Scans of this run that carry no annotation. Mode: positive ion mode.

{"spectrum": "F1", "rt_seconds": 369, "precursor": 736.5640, "mz": [71.0765, 294.2807, 469.8253, 516.5140, 534.4915, 534.5212, 611.2418, 666.4540, 670.4385, 696.4755, 707.0178, 707.0414, 736.5626], "ab": [6, 12, 10, 159, 16, 74, 28, 35, 17, 42, 50, 81, 999]}

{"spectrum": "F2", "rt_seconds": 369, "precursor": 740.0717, "mz": [86.0998, 146.9832, 516.5198, 556.5078, 557.5074, 680.5005, 681.5079, 740.0754], "ab": [18, 28, 37, 753, 70, 999, 254, 118]}

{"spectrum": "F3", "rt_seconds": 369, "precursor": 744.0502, "mz": [294.2801, 468.2993, 477.2863, 516.5158, 534.5192, 711.4403, 714.5099, 714.5401, 744.0522], "ab": [62, 31, 155, 11, 22, 13, 26, 26, 999]}

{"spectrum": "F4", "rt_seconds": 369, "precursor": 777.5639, "mz": [184.0751, 185.0673, 185.0808, 186.0813, 458.2388, 680.4936, 718.5878, 719.6050, 739.5634, 747.5502], "ab": [158, 26, 21, 33, 34, 70, 236, 999, 119, 101]}

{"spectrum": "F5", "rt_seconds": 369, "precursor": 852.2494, "mz": [221.0842, 266.9970, 268.0103, 269.0003, 281.0580, 283.0414, 341.0148, 355.0679, 355.0831, 356.0730, 357.0613, 357.0737, 371.0871, 371.1125, 372.0990, 373.0894, 373.1076, 430.0837, 431.0648, 431.0908, 445.1134, 447.1061, 447.1228, 505.1167, 739.5586, 817.1972, 817.2165, 852.2457], "ab": [78, 68, 69, 132, 70, 47, 148, 242, 77, 165, 40, 59, 40, 160, 40, 40, 88, 43, 44, 145, 44, 142, 44, 63, 57, 78, 40, 999]}

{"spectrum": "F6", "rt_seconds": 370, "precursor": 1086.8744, "mz": [184.0751, 680.4940, 680.5261, 717.5923, 728.5676, 739.5680, 740.5644, 820.0989, 1086.8649], "ab": [156, 39, 39, 834, 27, 499, 141, 43, 999]}

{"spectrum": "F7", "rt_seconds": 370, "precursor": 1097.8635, "mz": [556.5114, 680.4979, 681.4985, 739.5717, 740.5823, 1097.8624], "ab": [62, 187, 15, 999, 60, 595]}

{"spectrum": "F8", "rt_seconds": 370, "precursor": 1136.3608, "mz": [680.4838, 681.4745, 739.5631, 739.5947, 740.5272, 740.5509, 740.5750, 740.6117, 1105.8361, 1106.3265, 1136.3538], "ab": [264, 75, 552, 115, 59, 39, 157, 59, 72, 96, 999]}

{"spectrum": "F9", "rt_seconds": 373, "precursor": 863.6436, "mz": [445.2027, 446.2066, 532.2357, 533.2395, 579.5325, 715.4547, 716.4641, 764.5441, 802.4918, 803.4967, 863.6487], "ab": [39, 38, 78, 83, 999, 51, 301, 372, 38, 471, 334]}

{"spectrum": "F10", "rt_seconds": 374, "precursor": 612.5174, "mz": [100.1125, 281.0528, 457.0018, 457.0229, 487.0608, 612.5171], "ab": [374, 66, 42, 42, 87, 999]}

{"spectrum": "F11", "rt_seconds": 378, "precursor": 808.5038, "mz": [100.1130, 184.0723, 451.2176, 538.2341, 721.4758, 808.5070], "ab": [6, 19, 61, 7, 360, 999]}

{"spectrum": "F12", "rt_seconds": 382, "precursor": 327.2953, "mz": [77.0365, 77.0464, 80.9755, 98.9855, 100.1133, 152.0602, 153.0717, 155.0849, 168.0641, 174.9934, 215.0333, 228.0916, 229.0990, 233.0370, 251.0022, 251.0475, 327.2909], "ab": [27, 27, 28, 999, 97, 313, 267, 39, 41, 446, 219, 173, 131, 186, 652, 358, 113]}

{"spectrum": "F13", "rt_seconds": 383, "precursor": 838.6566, "mz": [88.0785, 88.1138, 100.1116, 327.2805, 579.5353, 780.5241, 821.4649], "ab": [42, 108, 171, 87, 999, 124, 46]}

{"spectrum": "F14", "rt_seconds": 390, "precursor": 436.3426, "mz": [59.0657, 149.0212, 167.0338, 391.2797, 436.3382], "ab": [50, 318, 126, 999, 544]}

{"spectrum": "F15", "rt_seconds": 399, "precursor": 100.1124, "mz": [53.0430, 55.0576, 83.0877, 100.1141], "ab": [49, 999, 734, 631]}

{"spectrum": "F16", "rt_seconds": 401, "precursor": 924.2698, "mz": [147.0656, 207.0310, 221.0837, 223.0640, 265.0211, 266.9982, 281.0508, 297.0804, 341.0188, 355.0717, 371.1021, 415.0338, 429.0896, 445.1201, 503.1086, 519.1410, 577.1307, 593.1572, 651.1471, 667.1727, 873.1955, 889.2361, 924.2714], "ab": [7, 9, 12, 23, 5, 29, 68, 21, 101, 292, 272, 17, 236, 177, 36, 36, 15, 6, 12, 6, 5, 125, 999]}

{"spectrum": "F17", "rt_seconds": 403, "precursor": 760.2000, "mz": [73.0424, 184.0747, 207.0326, 223.0651, 250.9733, 266.9992, 281.0517, 297.0820, 341.0138, 355.0686, 355.1049, 371.1021, 415.0356, 429.0931, 445.1178, 445.1437, 447.1016, 447.1284, 503.1081, 579.5457, 699.4696, 760.2059], "ab": [7, 9, 48, 75, 9, 70, 100, 53, 23, 411, 8, 508, 8, 96, 86, 14, 33, 6, 32, 10, 15, 999]}

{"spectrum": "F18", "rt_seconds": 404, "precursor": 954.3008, "mz": [954.0995, 954.2504, 954.2990, 954.3326, 954.6380, 954.7885], "ab": [33, 175, 999, 258, 133, 33]}

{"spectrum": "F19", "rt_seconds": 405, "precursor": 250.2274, "mz": [100.1153, 115.0716, 124.0850, 124.0952, 166.1324, 208.1809, 208.1867, 250.2247], "ab": [132, 40, 42, 63, 280, 417, 127, 999]}

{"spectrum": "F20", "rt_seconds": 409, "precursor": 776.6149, "mz": [100.1124, 192.9594, 445.2019, 446.2076, 463.2158, 506.2340, 579.5150, 579.5447, 591.3801, 609.2668, 714.1567, 715.4611, 716.4634, 738.4281, 774.1290, 776.6192], "ab": [73, 10, 111, 125, 20, 13, 20, 20, 20, 11, 16, 88, 932, 11, 18, 999]}

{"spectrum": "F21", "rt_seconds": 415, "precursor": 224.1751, "mz": [73.0331, 77.0435, 98.0694, 163.9658, 165.0637, 165.0991, 182.1107, 182.1298, 224.1782], "ab": [29, 59, 33, 43, 171, 43, 180, 225, 999]}

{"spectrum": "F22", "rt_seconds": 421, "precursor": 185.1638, "mz": [58.0688, 59.0663, 84.0515, 84.0835, 167.0714], "ab": [151, 76, 363, 999, 512]}

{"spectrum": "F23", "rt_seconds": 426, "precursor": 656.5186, "mz": [100.1114, 102.1278, 265.2691, 281.0135, 309.0393, 309.0535, 549.2961, 574.5187, 579.3314, 591.3641, 591.3863, 597.4509, 597.4709, 615.4555, 615.4808, 621.4384, 639.4318, 656.5212], "ab": [17, 13, 10, 45, 84, 36, 17, 999, 23, 42, 119, 28, 15, 84, 16, 210, 56, 173]}

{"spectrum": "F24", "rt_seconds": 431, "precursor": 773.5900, "mz": [146.9829, 184.0739, 455.2548, 492.3498, 579.5338, 601.5173, 725.5137, 762.6038, 762.6582, 763.5973, 763.6190, 763.6436, 773.5903], "ab": [13, 188, 23, 32, 61, 105, 111, 999, 16, 46, 12, 17, 175]}

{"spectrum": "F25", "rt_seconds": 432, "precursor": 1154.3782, "mz": [184.0747, 358.0716, 492.3555, 602.5401, 762.5909, 762.6289, 763.5982, 784.5396, 784.5858, 785.5762, 785.6038, 786.5734, 1154.3743], "ab": [44, 15, 36, 40, 394, 327, 146, 120, 999, 200, 91, 46, 450]}

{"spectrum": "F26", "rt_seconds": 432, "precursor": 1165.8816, "mz": [601.5358, 725.5176, 726.5134, 784.5886, 784.6191, 785.5628, 785.5960, 786.5750, 1165.8784], "ab": [28, 140, 31, 999, 97, 117, 447, 113, 977]}

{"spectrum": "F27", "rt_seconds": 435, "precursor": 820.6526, "mz": [184.0736, 579.5347, 580.5392, 720.5558, 721.5578, 758.5089, 760.5089, 762.6012, 820.6555], "ab": [124, 64, 240, 33, 181, 11, 45, 999, 251]}

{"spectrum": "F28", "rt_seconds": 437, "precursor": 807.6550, "mz": [579.5353, 580.5388, 720.5535, 722.4510, 748.5554, 762.5934, 763.6130, 774.4735, 807.6541], "ab": [999, 39, 652, 12, 13, 11, 19, 11, 434]}

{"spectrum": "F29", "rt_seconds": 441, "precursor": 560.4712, "mz": [100.1101, 170.1286, 292.0056], "ab": [999, 312, 614]}

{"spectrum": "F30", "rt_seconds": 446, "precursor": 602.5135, "mz": [70.0693, 88.0767, 88.1135, 100.1119, 212.1185, 272.9306, 284.9722, 484.2661, 484.2868, 503.2529, 525.2158, 537.2487], "ab": [33, 753, 999, 28, 23, 26, 43, 26, 35, 27, 45, 82]}

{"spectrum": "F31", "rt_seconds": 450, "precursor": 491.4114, "mz": [55.0562, 83.0924, 100.1113, 101.1175, 149.0257], "ab": [88, 36, 999, 374, 145]}

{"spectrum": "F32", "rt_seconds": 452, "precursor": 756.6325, "mz": [120.9595, 164.0105, 227.1287, 366.1377, 469.3455, 483.3673, 551.5004, 551.5165, 615.5363, 713.5102, 721.5948, 721.6196, 756.6244], "ab": [104, 201, 279, 45, 51, 999, 79, 157, 224, 126, 476, 106, 573]}

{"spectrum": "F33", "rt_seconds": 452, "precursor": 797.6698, "mz": [59.0603, 100.1119, 132.1405, 133.1382, 485.1875, 527.2109, 527.2433, 664.4592, 737.4041, 737.4447, 737.5123, 797.6656], "ab": [20, 20, 82, 15, 59, 168, 46, 138, 54, 999, 18, 640]}

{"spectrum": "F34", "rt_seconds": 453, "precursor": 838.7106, "mz": [100.1112, 175.1451, 176.1470, 492.3549, 718.4568, 761.4967, 773.5402, 791.5562, 807.5016, 838.7153], "ab": [169, 312, 89, 149, 90, 527, 999, 853, 96, 943]}

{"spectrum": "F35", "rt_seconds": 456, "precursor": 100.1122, "mz": [53.0438, 55.0579, 83.0884, 100.1150], "ab": [38, 999, 673, 624]}

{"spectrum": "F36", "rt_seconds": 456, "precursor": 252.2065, "mz": [68.0158, 84.0820, 126.0670, 126.0728, 150.0283, 151.0760, 153.1012, 163.0750, 168.1122, 178.0557, 179.1080, 210.1635, 217.1370, 235.1687, 252.2072], "ab": [32, 18, 109, 222, 71, 72, 96, 99, 732, 121, 104, 169, 86, 398, 999]}

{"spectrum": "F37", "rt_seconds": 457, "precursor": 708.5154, "mz": [327.0808, 439.2015, 495.2673, 551.3298, 593.5215, 607.3605, 607.3905, 661.3368, 663.4545, 708.5103], "ab": [18, 91, 267, 358, 40, 8, 579, 33, 796, 999]}

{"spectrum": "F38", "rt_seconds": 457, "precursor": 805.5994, "mz": [141.1406, 142.1323, 143.1127, 143.1540, 413.2750, 685.4883, 743.4407, 743.4666, 745.3571, 745.4493, 745.4633, 745.5069, 745.5464, 752.4911, 805.5971], "ab": [21, 14, 10, 999, 88, 53, 75, 175, 12, 120, 24, 81, 106, 12, 375]}

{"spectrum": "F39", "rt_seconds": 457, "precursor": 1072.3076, "mz": [221.0874, 223.0635, 267.0011, 281.0511, 297.0845, 341.0193, 355.0713, 371.1013, 415.0352, 429.0883, 445.1202, 503.1082, 519.1421, 577.1250, 651.1396, 799.1833, 1021.2501, 1037.2638, 1072.3092], "ab": [11, 7, 14, 41, 10, 36, 148, 154, 10, 100, 111, 57, 21, 15, 5, 14, 12, 102, 999]}

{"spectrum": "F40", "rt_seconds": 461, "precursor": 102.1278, "mz": [57.0728, 58.0673, 59.0625, 60.0470, 60.0841, 72.0814, 74.0996, 102.1294], "ab": [9, 75, 7, 606, 126, 17, 76, 999]}

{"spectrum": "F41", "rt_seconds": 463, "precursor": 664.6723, "mz": [282.2778, 299.3052, 309.3273, 310.3138, 327.3348, 377.2354, 377.2540, 439.2073, 440.2056, 495.2580, 495.2800, 496.2497, 496.2734, 551.3029, 551.3278, 552.3281, 557.2525, 565.5654, 607.3859, 608.3856, 608.4096, 629.5359, 647.5472, 664.6725], "ab": [103, 147, 132, 206, 68, 13, 53, 71, 57, 240, 45, 96, 339, 16, 64, 320, 32, 999, 67, 205, 131, 596, 138, 416]}

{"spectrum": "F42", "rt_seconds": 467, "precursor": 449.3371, "mz": [59.0635, 388.9856, 389.0608, 449.3373], "ab": [480, 37, 74, 999]}

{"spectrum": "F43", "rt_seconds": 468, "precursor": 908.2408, "mz": [223.0650, 267.0017, 281.0475, 297.0786, 297.0935, 324.9837, 341.0185, 355.0678, 371.1023, 371.1321, 415.0284, 429.0878, 445.1246, 503.0970, 519.1265, 519.1475, 521.1168, 877.0543, 908.2427], "ab": [21, 41, 74, 8, 7, 6, 60, 150, 194, 11, 23, 119, 154, 8, 17, 5, 14, 7, 999]}

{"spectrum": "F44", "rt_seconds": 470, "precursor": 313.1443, "mz": [91.0551, 98.9740, 121.0340, 149.0218, 205.0881, 239.0621, 271.9274, 271.9388, 313.1477], "ab": [832, 80, 44, 999, 442, 83, 22, 155, 759]}

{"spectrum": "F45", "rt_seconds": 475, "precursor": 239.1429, "mz": [80.9475, 84.0833, 127.0535, 155.0483, 163.0812, 197.0954, 197.1281, 239.1394], "ab": [107, 36, 89, 49, 488, 278, 444, 999]}

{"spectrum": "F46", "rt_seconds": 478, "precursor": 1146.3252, "mz": [207.0325, 221.0860, 223.0656, 266.9990, 281.0510, 295.1084, 297.0840, 341.0182, 355.0710, 369.1232, 371.1013, 415.0418, 429.0900, 445.1225, 503.1076, 519.1400, 577.1290, 593.1686, 651.1434, 741.1952, 873.2053, 1095.2595, 1111.2893, 1146.3282], "ab": [6, 14, 6, 16, 48, 5, 9, 53, 171, 5, 162, 11, 149, 108, 46, 22, 12, 5, 7, 7, 5, 12, 140, 999]}

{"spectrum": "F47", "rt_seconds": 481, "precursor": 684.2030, "mz": [73.0489, 147.0655, 207.0313, 221.0841, 267.0006, 281.0511, 295.1054, 324.9890, 326.9717, 341.0183, 355.0693, 400.9855, 415.0357, 429.0898, 445.1207, 475.0043, 489.0544, 651.1517, 684.2045], "ab": [7, 19, 30, 49, 27, 30, 12, 11, 6, 191, 123, 21, 8, 260, 6, 8, 10, 6, 999]}

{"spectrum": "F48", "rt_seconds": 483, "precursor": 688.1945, "mz": [343.0149, 357.0645, 433.0852, 688.1992], "ab": [157, 128, 141, 999]}

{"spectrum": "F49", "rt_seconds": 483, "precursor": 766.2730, "mz": [100.1111, 580.5470, 581.5392], "ab": [190, 999, 657]}

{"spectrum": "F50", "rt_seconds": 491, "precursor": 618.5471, "mz": [88.0773, 88.1128, 100.1106, 102.1279, 113.0621, 256.9787, 560.2916, 577.3408, 583.3710, 618.5454], "ab": [366, 92, 52, 14, 15, 22, 66, 185, 51, 999]}

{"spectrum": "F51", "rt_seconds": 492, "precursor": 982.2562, "mz": [147.0685, 223.0614, 266.9988, 281.0516, 297.0766, 297.0900, 341.0145, 355.0690, 371.1003, 373.0786, 429.0903, 445.1197, 503.0986, 519.1250, 519.1407, 577.1390, 979.1154, 982.2588], "ab": [7, 12, 31, 48, 9, 9, 57, 172, 179, 10, 88, 119, 11, 10, 29, 10, 8, 999]}

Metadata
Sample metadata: material: lipid standards; method: reversed-phase LC-MS, positive mode, QTOF; run type: standard
Study: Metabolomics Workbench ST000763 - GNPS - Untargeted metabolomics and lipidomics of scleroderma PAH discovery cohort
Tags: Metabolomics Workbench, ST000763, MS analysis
